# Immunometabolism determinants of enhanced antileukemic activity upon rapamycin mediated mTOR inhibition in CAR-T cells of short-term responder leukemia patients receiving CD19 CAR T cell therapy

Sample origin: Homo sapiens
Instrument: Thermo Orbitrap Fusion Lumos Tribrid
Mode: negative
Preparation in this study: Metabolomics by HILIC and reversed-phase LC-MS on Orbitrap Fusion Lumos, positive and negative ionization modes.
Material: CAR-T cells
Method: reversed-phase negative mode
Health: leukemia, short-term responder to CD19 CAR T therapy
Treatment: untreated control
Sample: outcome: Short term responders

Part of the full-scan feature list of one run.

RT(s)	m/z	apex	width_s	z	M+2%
851	236.9792	1.6e5	5	-	-
852	383.2802	4.6e5	7	-	-
852	715.0386	2.6e5	26	-	-
853	603.0274	2.2e5	11	-	-
853	388.9859	1.8e5	5	-	-
853	679.0213	3.0e5	26	-	-
853	645.0363	2.5e5	8	-	-
854	297.1531	6.6e5	37	-	-
854	776.5449	3.9e5	78	-	-
854	290.9381	3.2e5	3	-	-
854	504.9921	2.9e5	63	-	-
854	560.9979	2.2e5	46	-	-
854	541.0495	2.0e5	5	-	-
854	389.0224	1.9e5	12	-	-
854	595.0398	2.2e5	8	-	-
854	194.9058	2.0e5	40	-	-
855	472.9853	1.9e5	9	-	-
855	260.9162	1.8e5	12	-	-
855	621.0167	2.1e5	11	-	-
855	725.0425	2.0e5	5	-	-
856	223.0284	4.4e5	13	-	-
856	591.0079	2.8e5	32	-	-
856	605.0246	2.7e5	54	-	-
856	631.0410	2.5e5	30	-	-
856	669.0175	2.4e5	14	-	-
856	331.0200	1.9e5	20	-	-
856	593.0045	1.9e5	10	-	-
856	192.9894	1.9e5	4	-	-
856	775.0387	1.7e5	3	-	-
856	657.0557	1.6e5	3	-	-
858	355.2854	3.3e5	8	-	-
858	557.0428	1.8e5	3	-	-
858	639.0277	2.6e5	8	-	-
858	623.0139	2.2e5	9	-	-
858	613.0108	2.2e5	7	-	-
858	577.0494	1.8e5	5	-	-
859	495.0456	1.6e5	6	-	-
859	707.0520	1.9e5	4	-	-
860	216.8537	2.7e5	101	-	-
860	649.0316	2.5e5	22	-	-
860	621.0375	2.3e5	28	-	-
861	502.2939	3.4e5	5	-	-
861	329.1607	1.9e5	36	-	-
861	421.0296	1.9e5	15	-	-
862	297.2437	6.6e5	6	-	-
862	257.1031	1.6e5	8	-	-
863	528.2732	4.9e5	4	-	-
863	371.2801	4.2e5	9	-	-
863	192.9288	6.8e5	110	-	-
864	802.5601	3.3e5	90	1	-
864	605.0043	2.9e5	55	-	-
864	637.0107	2.3e5	15	-	-
864	412.9869	2.0e5	4	-	-
864	584.9974	2.0e5	7	-	-
864	595.0401	1.8e5	7	-	-
864	641.0239	1.6e5	8	-	-
864	828.5744	3.5e5	74	-	-
864	118.9267	3.4e5	8	-	-
864	569.0040	2.6e5	41	-	-
864	719.5350	2.4e5	40	-	-
865	173.9262	3.9e5	61	-	-
865	711.0276	2.7e5	20	-	-
865	588.3308	2.6e5	4	-	-
865	697.0471	2.5e5	16	-	-
865	449.0432	2.1e5	39	-	-
865	258.9813	1.8e5	9	-	-
865	128.9968	1.7e5	5	-	-
865	854.5899	4.4e5	59	-	-
865	525.0555	2.0e5	20	-	-
865	363.0262	2.0e5	16	-	-
865	603.0278	2.0e5	4	-	-
866	826.5600	5.0e5	85	1	-
866	146.9386	3.3e5	62	-	-
866	353.2698	3.2e5	11	-	-
866	528.9921	2.1e5	12	-	-
866	669.0175	2.1e5	4	-	-
866	373.1451	2.0e5	17	-	-
866	647.0517	2.0e5	4	-	-
866	173.0819	1.7e5	6	-	-
866	269.2120	1.7e5	6	-	-
867	852.5750	4.5e5	82	-	-
867	118.9267	3.1e5	5	-	-
867	395.0329	1.8e5	8	-	-
867	129.9363	3.0e5	61	-	-
867	613.0112	2.4e5	17	-	-
868	192.9894	1.5e5	7	-	-
868	831.5949	6.3e5	90	-	-
868	748.5690	4.5e5	76	-	-
868	341.2697	4.3e5	6	-	-
868	729.0525	1.6e5	9	-	-
868	328.9038	1.6e5	6	-	-
869	266.1511	1.9e5	23	-	-
869	591.0085	1.9e5	9	-	-
869	375.0261	1.7e5	10	-	-
870	345.1555	1.6e5	15	-	-
871	118.9265	3.1e5	3	-	-
871	194.9243	2.8e5	78	-	-
871	778.5727	2.6e5	54	-	-
871	411.3119	2.2e5	11	-	-
871	855.5940	2.0e5	33	-	-
871	725.0424	2.0e5	6	-	-
872	416.3385	2.5e5	2	-	-
872	269.2121	1.9e5	5	-	-
872	412.9867	1.8e5	5	-	-
872	581.0441	1.7e5	5	-	-
872	391.0203	1.6e5	7	-	-
872	186.9988	1.4e5	4	-	-
872	744.5549	5.0e5	87	-	-
872	832.5993	2.2e5	49	-	-
872	317.1608	2.0e5	61	-	-
872	443.0334	1.8e5	23	-	-
872	536.9983	1.7e5	10	-	-
872	133.9236	1.5e5	6	-	-
874	470.9890	1.8e5	9	-	-
874	128.9968	1.6e5	5	-	-
874	118.9262	3.7e5	6	-	-
874	199.0976	1.6e5	11	-	-
875	531.0464	1.5e5	5	-	-
875	146.9233	4.5e5	115	-	-
875	343.1400	2.4e5	62	-	-
876	165.0409	6.2e5	5	-	-
876	667.0222	2.1e5	5	-	-
876	523.0397	2.0e5	8	-	-
876	829.5785	1.7e5	4	-	-
876	178.9934	1.6e5	7	-	-
876	745.5571	2.6e5	73	-	-
876	187.0976	1.8e5	24	-	-
876	328.9859	1.5e5	4	-	-
877	647.0515	2.0e5	11	-	-
877	603.0282	1.9e5	4	-	-
877	441.0365	1.8e5	14	-	-
877	102.9336	1.7e5	25	-	-
877	395.0331	1.5e5	9	-	-
878	478.2940	6.8e5	6	1	-
878	853.5788	2.9e5	61	-	-
878	369.3009	2.3e5	6	-	-
878	593.0047	1.9e5	30	-	-
878	669.0172	1.8e5	13	-	-
878	575.0530	1.8e5	16	-	-
878	495.0456	1.7e5	6	-	-
879	515.0333	1.7e5	17	-	-
879	757.0480	1.6e5	8	-	-
879	493.0491	1.6e5	4	-	-
880	299.2593	4.8e5	8	-	-
880	521.0434	1.6e5	9	-	-
880	806.5824	3.2e5	88	-	-
880	715.0386	1.6e5	5	-	-
880	503.0340	1.5e5	4	-	-
881	824.5448	2.4e5	49	-	-
881	423.0273	1.5e5	8	-	-
881	367.2853	5.7e5	6	-	-
881	389.0227	1.8e5	23	-	-
881	803.5637	1.5e5	13	-	-
882	148.9188	2.1e5	61	-	-
882	492.9927	1.7e5	14	-	-
883	627.0284	2.1e5	19	-	-
883	523.0398	1.8e5	7	-	-
883	311.2230	2.4e5	4	-	-
884	277.0095	1.6e5	11	-	-
884	528.9925	1.6e5	4	-	-
884	355.2854	2.7e5	21	-	-
884	593.0246	2.3e5	9	-	-
884	603.0087	1.8e5	4	-	-
884	637.0108	1.7e5	14	-	-
884	421.0297	1.7e5	10	-	-
885	391.1974	1.9e5	45	-	-
885	625.0497	1.9e5	6	-	-
885	243.1238	1.4e5	8	-	-
885	297.2437	3.9e5	11	-	-
885	403.1975	1.9e5	11	-	-
885	258.9814	1.8e5	8	-	-
885	315.2543	1.8e5	5	-	-
885	448.9866	1.5e5	4	-	-
886	609.0380	1.7e5	18	-	-
887	373.1867	1.4e5	3	-	-
888	118.9268	3.3e5	8	-	-
888	715.0382	2.2e5	22	-	-
888	261.0157	1.5e5	5	-	-
888	317.0229	1.3e5	6	-	-
888	285.1260	2.9e5	22	-	-
888	306.9825	1.6e5	10	-	-
888	260.9162	1.6e5	9	-	-
888	315.1452	1.5e5	5	-	-
889	559.0021	1.9e5	7	-	-
889	493.0494	1.9e5	21	-	-
889	725.0415	1.7e5	11	-	-
889	388.9861	1.7e5	13	-	-
889	155.0714	1.7e5	6	-	-
889	257.1758	2.1e5	4	-	-
889	269.0218	1.4e5	4	-	-
890	589.0118	1.7e5	8	-	-
891	523.0398	1.9e5	8	-	-
891	545.0432	1.8e5	30	-	-
891	381.0352	1.7e5	6	-	-
891	221.0040	1.6e5	19	-	-
891	287.1136	1.6e5	2	-	-
891	257.1394	1.4e5	8	-	-
892	425.3277	4.4e5	8	-	-
892	118.9267	3.3e5	4	-	-
892	266.1511	1.7e5	7	-	-
892	421.0298	1.5e5	5	-	-
892	475.0399	1.3e5	4	-	-
893	575.0341	1.8e5	8	-	-
893	333.1556	1.7e5	14	-	-
893	381.3009	1.7e5	5	-	-
893	609.0175	1.7e5	7	-	-
893	455.0342	1.6e5	8	-	-
893	299.1500	1.5e5	6	-	-
893	328.9857	1.4e5	5	-	-
893	470.9892	1.8e5	3	-	-
893	258.9813	1.7e5	5	-	-
894	277.0096	1.9e5	16	-	-
894	373.1868	1.7e5	11	-	-
895	243.0060	1.6e5	24	-	-
895	495.0459	1.4e5	5	-	-
895	553.0311	2.2e5	12	-	-
895	194.9058	1.8e5	5	-	-
895	538.9957	1.7e5	14	-	-
895	639.0283	1.7e5	4	-	-
895	482.9895	1.5e5	13	-	-
896	118.9265	3.2e5	5	-	-
896	367.1976	3.1e5	51	-	-
896	521.0430	1.5e5	3	-	-
896	231.0874	1.4e5	3	-	-
896	239.0597	3.6e5	9	-	-
896	297.0474	2.2e5	4	-	-
897	223.0284	6.2e5	9	-	-
898	743.0329	1.9e5	14	-	-
898	609.0387	1.8e5	8	-	-
898	531.0466	1.6e5	7	-	-
898	423.0275	1.5e5	8	-	-
899	526.9961	1.5e5	6	-	-
899	383.2803	1.5e5	4	-	-
899	341.2697	2.0e5	3	-	-
899	473.2812	1.6e5	5	-	-
899	299.1501	1.5e5	8	-	-
900	397.3324	3.9e5	6	-	-
900	540.9922	1.5e5	2	-	-
900	402.9840	1.4e5	8	-	-
901	451.3432	1.6e5	3	-	-
901	521.0433	1.5e5	5	-	-
901	470.9891	1.4e5	4	-	-
901	313.2387	1.8e5	8	-	-
901	253.0103	1.8e5	28	-	-
901	266.1511	1.7e5	5	-	-
901	591.0087	1.7e5	12	-	-
901	155.0714	1.6e5	12	-	-
902	523.0398	1.6e5	3	-	-
903	413.3277	5.6e5	6	-	-
903	118.9268	3.4e5	6	-	-
903	333.1557	1.8e5	16	-	-
904	395.3167	3.4e5	10	-	-
904	433.0299	2.0e5	23	-	-
904	414.9839	1.7e5	6	-	-
904	669.0170	1.8e5	7	-	-
905	647.0510	2.2e5	16	-	-
905	540.9922	1.9e5	5	-	-
906	599.0349	2.6e5	17	-	-
906	421.0299	1.7e5	7	-	-
906	573.0373	1.7e5	5	-	-
906	329.1607	1.7e5	12	-	-
906	257.1394	1.5e5	8	-	-
906	495.4420	4.4e5	13	-	-
906	503.0342	1.8e5	13	-	-
907	443.0336	1.9e5	12	-	-
907	271.2277	6.1e5	5	-	-
907	118.9265	3.6e5	5	-	-
908	412.9870	2.0e5	16	-	-
908	575.0530	1.7e5	19	-	-
908	345.1555	2.0e5	34	-	-
908	187.0976	1.9e5	34	-	-
908	593.0246	1.9e5	7	-	-
909	383.3166	4.6e5	6	-	-
909	453.3590	1.6e5	3	-	-
910	484.9864	1.5e5	5	-	-
910	597.0554	2.6e5	74	-	-
910	609.0174	2.5e5	16	-	-
910	426.9835	2.0e5	5	-	-
911	579.0081	1.9e5	8	-	-
912	239.0597	6.1e5	5	-	-
912	134.8653	1.7e5	9	-	-
913	725.0415	2.0e5	10	-	-
913	297.0168	1.8e5	8	-	-
913	165.0409	6.3e5	7	-	-
913	294.1826	4.6e5	60	-	-
913	149.0096	3.2e5	7	-	-
913	315.1450	1.9e5	19	-	-
914	729.1780	3.9e5	7	1	55
914	118.9267	3.7e5	7	-	-
914	613.0120	1.9e5	9	-	-
914	729.0181	1.8e5	5	-	-
914	528.9926	1.8e5	17	-	-
914	155.0714	1.8e5	12	-	-
914	241.1082	2.0e5	49	-	-
914	470.9892	1.7e5	5	-	-
915	224.9976	2.1e5	9	-	-
915	621.0381	1.7e5	5	-	-
916	355.2853	2.6e5	3	-	-
916	669.0179	2.5e5	4	-	-
916	715.0379	2.2e5	8	-	-
916	591.0092	2.1e5	6	-	-
916	423.0273	1.8e5	15	-	-
917	655.4219	3.5e5	2	-	-
917	518.9893	1.9e5	4	-	-
917	523.0400	2.4e5	32	-	-
917	575.0531	1.9e5	12	-	-
918	271.1186	1.9e5	45	-	-
918	118.9266	3.3e5	4	-	-
918	243.1601	2.2e5	82	-	-
918	448.9866	2.0e5	18	-	-
918	609.0384	2.0e5	4	-	-
919	327.0251	2.0e5	14	-	-
920	681.2965	6.4e5	3	-	-
920	526.9961	2.2e5	12	-	-
920	409.3326	5.2e5	6	-	-
920	411.3484	2.5e5	4	-	-
920	647.0514	2.0e5	8	-	-
921	262.9760	4.5e5	33	-	-
921	118.9267	3.6e5	6	-	-
921	506.9894	2.1e5	4	-	-
921	397.3324	3.3e5	15	-	-
921	515.0335	1.9e5	4	-	-
921	116.9957	1.8e5	3	-	-
921	391.1973	1.7e5	6	-	-
921	142.9925	1.7e5	5	-	-
922	603.0090	2.1e5	17	-	-
922	639.0283	2.0e5	8	-	-
922	455.0341	1.9e5	2	-	-
923	449.0433	2.5e5	41	-	-
924	591.0277	2.7e5	26	-	-
924	743.0326	2.4e5	10	-	-
924	241.1082	2.1e5	8	-	-
924	443.0334	2.1e5	13	-	-
924	679.0570	1.8e5	8	-	-
924	581.0445	1.8e5	6	-	-
925	242.9867	5.1e5	183	-	-
925	609.0177	2.5e5	22	-	-
925	313.0788	2.4e5	3	-	-
925	282.9812	2.4e5	66	-	-
925	171.0663	2.3e5	85	-	-
925	725.0414	2.3e5	9	-	-
925	349.0293	2.2e5	8	-	-
925	261.0159	2.1e5	10	-	-
925	593.0054	2.0e5	16	-	-
925	199.0976	1.7e5	4	-	-
925	441.0368	2.2e5	9	-	-
925	369.3010	1.7e5	8	-	-
926	297.0474	1.8e5	3	-	-
927	265.0103	3.6e5	106	-	-
927	132.9915	2.5e5	100	-	-
927	551.0149	2.3e5	25	-	-
927	306.9825	2.1e5	20	-	-
927	269.0217	2.0e5	12	-	-
927	330.9825	1.9e5	5	-	-
927	317.0231	2.1e5	14	-	-
928	165.0408	2.6e5	8	-	-
928	599.0149	2.5e5	17	-	-
928	297.0169	2.1e5	5	-	-
928	345.1555	2.0e5	8	-	-
928	329.1607	1.9e5	4	-	-
928	495.0459	1.8e5	11	-	-
928	295.0189	1.8e5	10	-	-
928	633.0360	4.7e5	79	-	-
928	201.0769	2.8e5	97	-	-
928	426.9837	2.3e5	9	-	-
928	625.0500	2.3e5	10	-	-
928	257.1030	2.2e5	56	-	-
928	128.9285	2.2e5	12	-	-
928	374.0137	2.0e5	8	-	-
928	733.0299	1.9e5	8	-	-
929	145.0506	3.1e5	162	-	-
929	877.2156	2.9e5	6	-	-
929	675.0459	2.8e5	32	-	-
929	589.0119	2.8e5	34	-	-
929	647.0514	2.7e5	13	-	-
929	531.0471	2.2e5	4	-	-
929	521.0434	2.1e5	7	-	-
929	187.0976	2.0e5	13	-	-
929	378.9833	1.8e5	4	-	-
930	467.3744	3.0e5	10	-	-
930	560.9992	2.5e5	8	-	-
931	613.0125	2.2e5	4	-	-
933	605.0264	2.2e5	4	-	-
933	241.1082	2.0e5	10	-	-
933	349.0295	1.8e5	7	-	-
933	212.9977	3.3e5	86	-	-
933	369.3011	2.8e5	4	-	-
933	190.9285	2.3e5	4	-	-
933	343.1400	2.3e5	3	-	-
933	224.9980	2.2e5	11	-	-
933	497.0608	1.8e5	6	-	-
934	271.2278	2.4e5	8	-	-
934	575.0346	2.3e5	9	-	-
934	689.0252	2.0e5	8	-	-
934	341.0225	2.0e5	11	-	-
935	697.0470	2.7e5	29	-	-
935	287.0322	1.9e5	5	-	-
935	679.0573	1.8e5	3	-	-
935	117.9190	1.7e5	3	-	-
936	525.0557	2.4e5	38	-	-
